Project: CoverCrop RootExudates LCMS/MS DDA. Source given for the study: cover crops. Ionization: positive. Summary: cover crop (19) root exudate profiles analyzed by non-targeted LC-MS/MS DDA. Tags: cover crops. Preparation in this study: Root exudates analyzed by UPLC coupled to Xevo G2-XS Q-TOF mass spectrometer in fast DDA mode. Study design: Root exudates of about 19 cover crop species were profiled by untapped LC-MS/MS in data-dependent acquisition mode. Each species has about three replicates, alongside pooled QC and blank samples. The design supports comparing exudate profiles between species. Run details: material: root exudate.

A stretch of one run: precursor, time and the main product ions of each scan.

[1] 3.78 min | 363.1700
* 120.083 67
* 125.069 96
* 147.109 76
* 165.110 96
* 168.143 67
* 171.079 73
* 202.094 84
* 246.112 84
* 282.141 89
* 346.271 100

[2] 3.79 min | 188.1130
* 130.064 5
* 133.079 4
* 144.080 13
* 144.091 5
* 146.110 6
* 160.113 100
* 160.123 26
* 172.113 11

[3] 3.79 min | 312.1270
* 98.981 7
* 134.006 8
* 148.044 9
* 162.002 8
* 162.097 12
* 214.121 12
* 222.020 53
* 223.032 7
* 230.081 100
* 295.150 8

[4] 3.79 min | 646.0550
* 242.042 72
* 293.127 32
* 356.076 37
* 484.027 62
* 495.243 30
* 610.303 48
* 612.347 49
* 615.045 100
* 615.068 70
* 624.830 48

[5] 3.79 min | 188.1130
* 73.007 13
* 115.054 13
* 119.078 13
* 130.077 26
* 132.082 14
* 146.097 22
* 160.114 100
* 160.125 31
* 170.028 13
* 172.068 13

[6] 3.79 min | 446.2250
* 89.057 57
* 89.062 83
* 103.037 100
* 103.043 88
* 146.064 53
* 167.033 57
* 191.097 53
* 323.673 54
* 341.022 57
* 433.762 67

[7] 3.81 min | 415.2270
* 89.060 100
* 131.073 12
* 133.082 12
* 133.089 34
* 133.098 9
* 187.900 8
* 203.083 7
* 241.075 7
* 241.105 8
* 251.115 10

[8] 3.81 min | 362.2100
* 157.109 73
* 173.093 32
* 175.117 43
* 180.143 35
* 235.127 26
* 262.111 28
* 273.064 30
* 280.128 58
* 300.113 28
* 362.208 100

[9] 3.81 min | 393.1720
* 81.035 39
* 163.082 57
* 183.112 40
* 190.039 45
* 265.148 100
* 265.159 95
* 307.103 42
* 319.142 42
* 335.115 65
* 339.061 47

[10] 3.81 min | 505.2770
* 116.073 6
* 129.070 6
* 137.067 7
* 245.011 7
* 251.096 100
* 267.109 7
* 294.155 9
* 437.228 10
* 437.243 12
* 471.222 7

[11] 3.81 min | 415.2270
* 87.046 17
* 89.062 100
* 90.068 9
* 99.041 14
* 133.088 43
* 165.094 7
* 225.062 6
* 334.861 13
* 373.164 9
* 397.222 6

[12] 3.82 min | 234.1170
* 79.057 31
* 106.067 21
* 107.051 54
* 107.058 11
* 124.095 15
* 135.043 100
* 135.052 13
* 147.051 13
* 152.903 17
* 174.033 9

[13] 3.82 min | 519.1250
* 228.166 33
* 233.081 33
* 297.129 100
* 309.060 59
* 348.959 25
* 382.186 82
* 393.195 41
* 421.162 26
* 459.127 24
* 488.124 33

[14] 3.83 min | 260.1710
* 88.079 37
* 118.067 45
* 121.072 32
* 144.079 29
* 144.095 100
* 145.032 41
* 145.092 43
* 159.030 28
* 160.117 25
* 214.163 56

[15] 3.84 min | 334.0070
* 167.037 100
* 168.039 7
* 174.056 13
* 230.999 14
* 252.118 30
* 252.127 38
* 253.134 25
* 278.064 8
* 302.997 12
* 303.020 80

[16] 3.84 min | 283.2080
* 71.055 8
* 81.069 7
* 138.130 10
* 138.137 9
* 149.096 12
* 166.124 100
* 167.119 11
* 184.135 77
* 185.147 8
* 196.067 15

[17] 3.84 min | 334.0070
* 159.030 6
* 167.035 100
* 168.039 8
* 231.000 7
* 232.000 8
* 232.019 7
* 252.121 18
* 252.131 10
* 303.023 80
* 304.030 11

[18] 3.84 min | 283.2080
* 97.099 14
* 121.099 12
* 125.098 12
* 148.113 11
* 166.122 71
* 166.132 24
* 167.126 18
* 184.134 100
* 201.162 15
* 224.150 14

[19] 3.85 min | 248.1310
* 83.086 10
* 112.115 32
* 120.081 11
* 121.077 9
* 130.061 8
* 133.054 31
* 147.060 6
* 148.076 100
* 148.085 23
* 149.080 11

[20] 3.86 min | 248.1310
* 83.084 4
* 83.091 7
* 112.109 7
* 112.114 21
* 120.083 10
* 121.070 6
* 130.064 7
* 133.052 43
* 148.076 100
* 149.077 12

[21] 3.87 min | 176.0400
* 78.038 9
* 103.039 13
* 103.045 10
* 107.058 7
* 117.057 30
* 134.044 12
* 144.043 11
* 145.053 100
* 146.056 10
* 160.113 11

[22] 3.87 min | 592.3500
* 307.034 54
* 319.056 80
* 358.251 100
* 396.065 65
* 416.196 52
* 435.305 72
* 475.028 78
* 498.748 57
* 542.850 61
* 571.801 54

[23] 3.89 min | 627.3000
* 227.158 56
* 298.112 23
* 362.148 24
* 395.158 27
* 459.068 22
* 468.334 23
* 476.236 100
* 488.805 22
* 552.050 28
* 609.497 28

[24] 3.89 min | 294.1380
* 106.065 17
* 116.053 45
* 134.063 74
* 162.057 100
* 162.066 22
* 163.038 14
* 163.055 14
* 167.071 21
* 237.106 21
* 237.119 34

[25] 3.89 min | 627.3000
* 176.076 60
* 204.060 72
* 301.174 58
* 312.155 51
* 349.204 51
* 352.042 60
* 385.096 52
* 463.204 100
* 511.936 55
* 611.780 71

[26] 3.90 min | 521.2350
* 127.078 65
* 476.163 100
* 491.334 65

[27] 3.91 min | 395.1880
* 112.108 26
* 114.099 12
* 123.046 11
* 205.098 15
* 267.167 100
* 270.086 9
* 296.130 10
* 304.154 17
* 345.709 11
* 379.294 12

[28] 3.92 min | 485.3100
* 114.091 64
* 114.100 41
* 227.177 69
* 228.165 91
* 241.166 20
* 244.202 29
* 340.259 100
* 341.252 34
* 357.307 18
* 467.169 27

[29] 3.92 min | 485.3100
* 114.093 100
* 227.175 60
* 228.161 51
* 228.175 17
* 241.157 13
* 244.205 19
* 340.261 88
* 341.270 23
* 355.226 17
* 467.325 30

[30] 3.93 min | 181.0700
* 115.055 8
* 141.069 11
* 152.061 4
* 152.070 4
* 153.070 4
* 165.070 100
* 166.076 27
* 166.085 11
* 178.077 4
* 179.085 5

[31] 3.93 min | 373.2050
* 114.093 100
* 206.131 5
* 210.149 5
* 228.162 73
* 229.162 11
* 245.124 4
* 330.129 4

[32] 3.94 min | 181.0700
* 115.055 6
* 141.071 9
* 165.070 100
* 166.075 37
* 166.087 8
* 178.081 5

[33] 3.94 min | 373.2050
* 105.043 7
* 114.088 41
* 114.094 100
* 115.083 7
* 210.150 32
* 214.160 6
* 227.174 6
* 228.159 84
* 245.196 10
* 269.064 7

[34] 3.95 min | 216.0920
* 98.023 100
* 98.028 48
* 116.039 20
* 127.056 11
* 128.062 13
* 143.075 15
* 143.083 19
* 146.104 22
* 172.070 13
* 188.077 15

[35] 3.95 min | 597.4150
* 114.091 36
* 227.176 53
* 227.190 38
* 340.260 54
* 354.248 23
* 357.282 68
* 454.348 49
* 467.329 63
* 579.426 37
* 580.412 100

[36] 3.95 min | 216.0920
* 70.028 12
* 83.086 20
* 98.024 100
* 116.036 17
* 143.070 23
* 170.052 10
* 186.135 10
* 188.068 20
* 188.077 17
* 198.095 12

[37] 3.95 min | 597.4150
* 114.096 54
* 227.170 51
* 241.153 59
* 340.262 100
* 354.242 92
* 453.343 63
* 467.323 64
* 467.341 54
* 580.417 73
* 581.405 52

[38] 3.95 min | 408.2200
* 186.089 37
* 213.041 45
* 231.109 38
* 232.187 50
* 263.331 39
* 280.194 100
* 336.228 84
* 337.228 48
* 345.166 33
* 391.190 36

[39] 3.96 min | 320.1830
* 101.062 15
* 110.094 16
* 110.101 26
* 122.107 9
* 191.177 10
* 192.176 18
* 200.116 9
* 220.096 18
* 238.105 15
* 238.146 100

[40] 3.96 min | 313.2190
* 137.097 21
* 139.090 17
* 154.124 91
* 171.144 38
* 171.154 28
* 188.079 40
* 215.122 31
* 253.216 28
* 253.226 100
* 253.236 49

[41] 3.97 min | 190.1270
* 91.055 100
* 91.062 17
* 92.063 12
* 93.064 7
* 116.050 6
* 121.029 6
* 127.057 8
* 131.050 12
* 132.047 11
* 150.051 8

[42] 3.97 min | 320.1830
* 101.060 14
* 101.066 10
* 110.096 60
* 192.174 19
* 220.097 27
* 238.112 43
* 238.148 100
* 239.156 11
* 302.175 11
* 320.188 41

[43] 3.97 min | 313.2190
* 100.113 14
* 112.115 18
* 135.088 16
* 154.128 100
* 171.151 30
* 172.156 13
* 191.070 14
* 208.058 12
* 214.120 18
* 253.230 75

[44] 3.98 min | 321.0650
* 98.072 100
* 121.065 28
* 142.074 17
* 149.023 62
* 179.087 19
* 205.177 32
* 205.184 89
* 238.152 21
* 239.122 20
* 260.110 21

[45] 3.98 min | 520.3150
* 205.064 60
* 217.127 47
* 251.185 37
* 368.142 46
* 414.663 48
* 441.820 55
* 442.813 84
* 459.152 47
* 461.275 100
* 479.101 44

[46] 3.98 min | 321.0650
* 98.069 71
* 98.076 40
* 108.088 22
* 111.088 22
* 131.035 31
* 175.133 34
* 205.181 100
* 239.147 24
* 264.157 31
* 286.091 21

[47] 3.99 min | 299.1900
* 114.093 100
* 126.092 18
* 148.120 18
* 149.031 19
* 154.130 31
* 182.153 20
* 217.058 20
* 217.071 23
* 230.234 21
* 270.145 21

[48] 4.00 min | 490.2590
* 87.043 23
* 103.038 34
* 112.110 21
* 133.086 100
* 219.129 33
* 229.152 27
* 259.075 18
* 386.084 18
* 473.254 42
* 473.265 16

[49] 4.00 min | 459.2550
* 89.061 99
* 133.085 100
* 133.095 23
* 144.995 20
* 151.103 10
* 177.112 16
* 199.185 23
* 255.127 10
* 296.180 11
* 432.261 9

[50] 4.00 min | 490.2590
* 89.059 32
* 103.042 100
* 133.085 45
* 133.095 27
* 163.084 27
* 207.124 33
* 249.166 21
* 320.182 19
* 449.155 19
* 455.201 18

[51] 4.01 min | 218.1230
* 91.055 16
* 98.012 9
* 115.060 8
* 118.067 100
* 119.072 9
* 131.090 8
* 137.078 15
* 141.071 12
* 147.051 13
* 201.044 8

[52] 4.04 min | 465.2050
* 140.068 49
* 147.061 60
* 176.075 49
* 266.138 69
* 276.286 67
* 279.175 58
* 310.119 71
* 334.117 80
* 335.100 91
* 369.142 100

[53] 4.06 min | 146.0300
* 75.030 5
* 90.047 5
* 91.055 100
* 117.058 48
* 118.064 44

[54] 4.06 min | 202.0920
* 130.065 4
* 145.088 13
* 145.099 8
* 159.062 6
* 173.081 5
* 174.092 100

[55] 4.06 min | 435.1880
* 108.081 100
* 112.114 24
* 123.069 27
* 174.041 23
* 190.122 69
* 306.200 25
* 323.242 40
* 395.135 30
* 418.219 34
* 435.183 31

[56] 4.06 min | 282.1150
* 125.101 13
* 134.095 12
* 149.097 7
* 156.085 12
* 182.059 9
* 200.062 17
* 200.072 100
* 201.093 7
* 229.060 7
* 265.106 8

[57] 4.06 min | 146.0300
* 91.055 100
* 92.060 4
* 117.059 38
* 118.066 32

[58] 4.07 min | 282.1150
* 108.044 7
* 154.061 7
* 158.075 7
* 182.062 16
* 185.068 6
* 200.072 100
* 201.077 21
* 218.096 7
* 240.146 7
* 264.195 8

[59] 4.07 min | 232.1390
* 106.065 68
* 146.098 91
* 151.086 100
* 158.097 62
* 162.126 81
* 162.135 73
* 163.135 34
* 172.111 76
* 214.161 36
* 217.152 23

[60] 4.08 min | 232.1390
* 106.066 77
* 107.072 19
* 146.095 20
* 146.102 17
* 151.093 32
* 158.098 50
* 160.114 15
* 162.127 100
* 172.112 46
* 214.168 15
